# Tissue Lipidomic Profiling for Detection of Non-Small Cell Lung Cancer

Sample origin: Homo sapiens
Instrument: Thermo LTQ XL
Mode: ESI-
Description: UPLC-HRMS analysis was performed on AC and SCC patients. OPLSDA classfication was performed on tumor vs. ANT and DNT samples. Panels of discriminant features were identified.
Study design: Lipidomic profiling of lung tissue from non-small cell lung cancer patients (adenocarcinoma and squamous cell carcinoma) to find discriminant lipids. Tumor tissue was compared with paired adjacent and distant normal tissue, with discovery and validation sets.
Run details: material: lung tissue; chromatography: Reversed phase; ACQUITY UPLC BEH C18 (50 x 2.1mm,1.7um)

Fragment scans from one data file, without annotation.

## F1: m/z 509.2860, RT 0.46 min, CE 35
> 68.9941 43
> 73.9775 30
> 92.9267 73
> 94.9234 60
> 112.9842 100
> 289.1550 38

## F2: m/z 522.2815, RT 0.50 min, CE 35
> 55.9652 37
> 92.9266 95
> 94.9233 72
> 102.9551 48
> 109.0456 42
> 112.9842 100
> 116.1038 44
> 124.0059 95
> 237.9026 43
> 488.9084 51
> 506.5020 45

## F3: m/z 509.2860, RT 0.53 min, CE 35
> 63.9993 45
> 68.9941 63
> 82.0264 46
> 92.9266 82
> 94.9234 100
> 112.9840 97
> 193.9578 46
> 399.2940 53

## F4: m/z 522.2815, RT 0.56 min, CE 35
> 92.9265 85
> 112.9839 100
> 124.0057 98
> 135.0630 70
> 154.8528 70

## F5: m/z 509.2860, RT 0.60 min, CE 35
> 68.9941 89
> 89.0226 29
> 112.9840 100
> 407.3730 29
> 424.9567 30

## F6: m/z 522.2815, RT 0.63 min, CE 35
> 51.9381 40
> 112.9840 100
> 137.9581 45
> 182.8784 52
> 183.1982 54

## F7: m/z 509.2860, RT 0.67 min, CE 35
> 68.9942 35
> 112.9839 100
> 348.3915 19
> 493.0319 23
> 493.8530 22

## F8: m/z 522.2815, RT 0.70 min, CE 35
> 115.1004 67
> 135.0981 77
> 188.1081 78
> 264.9798 86
> 376.1329 100
> 468.1887 80

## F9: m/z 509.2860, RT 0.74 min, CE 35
> 68.9940 37
> 99.9686 38
> 112.9839 100
> 197.1010 33
> 449.3143 56

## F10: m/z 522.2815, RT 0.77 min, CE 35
> 58.0614 61
> 73.9013 71
> 136.0661 84
> 149.1855 76
> 260.9596 85
> 322.1136 99
> 347.3275 82
> 503.0549 100

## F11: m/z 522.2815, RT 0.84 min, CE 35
> 81.9007 66
> 96.1205 65
> 99.8511 84
> 215.1622 74
> 331.0129 100
> 334.8375 85
> 344.4095 85
> 361.9933 91
> 419.1594 75
> 467.1244 81
> 474.3694 77

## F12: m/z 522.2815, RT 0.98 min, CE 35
> 78.9575 16
> 96.9681 3
> 152.9946 100
> 171.0054 4
> 281.2478 2

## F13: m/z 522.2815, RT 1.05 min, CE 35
> 78.9575 18
> 79.8983 2
> 99.1238 2
> 152.9946 100
> 155.9741 2
> 171.0059 3
> 281.2477 2
> 305.1209 2
> 514.9636 2

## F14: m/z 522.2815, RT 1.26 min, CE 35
> 78.9573 22
> 152.9944 100
> 278.9749 9
> 333.6823 8

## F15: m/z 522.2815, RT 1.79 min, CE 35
> 57.6835 18
> 62.9443 18
> 78.9573 28
> 91.4847 100
> 153.4679 23
> 199.0784 23
> 297.4345 25

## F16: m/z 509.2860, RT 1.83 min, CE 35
> 135.8418 11
> 147.0744 12
> 264.1484 12
> 281.2483 100
> 284.2639 17
> 358.9746 12

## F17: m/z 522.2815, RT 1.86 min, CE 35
> 61.0215 80
> 62.9215 73
> 152.9946 100
> 155.8892 77
> 286.9643 91
> 392.8612 89

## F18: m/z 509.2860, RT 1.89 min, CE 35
> 86.0577 26
> 281.2480 100
> 285.0723 27
> 468.5354 27

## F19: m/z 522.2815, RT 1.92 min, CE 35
> 104.9340 83
> 125.8762 87
> 133.9716 91
> 133.9830 88
> 154.9457 91
> 258.8842 100

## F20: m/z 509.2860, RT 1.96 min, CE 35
> 179.8773 32
> 281.2471 100
> 301.8719 32
> 374.0105 33

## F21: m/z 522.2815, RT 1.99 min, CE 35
> 57.3682 20
> 58.1607 23
> 64.2849 23
> 65.6837 25
> 91.4844 100
> 91.4894 26
> 100.4609 32
> 150.6876 27
> 220.6538 27
> 307.2759 27
> 328.6302 25
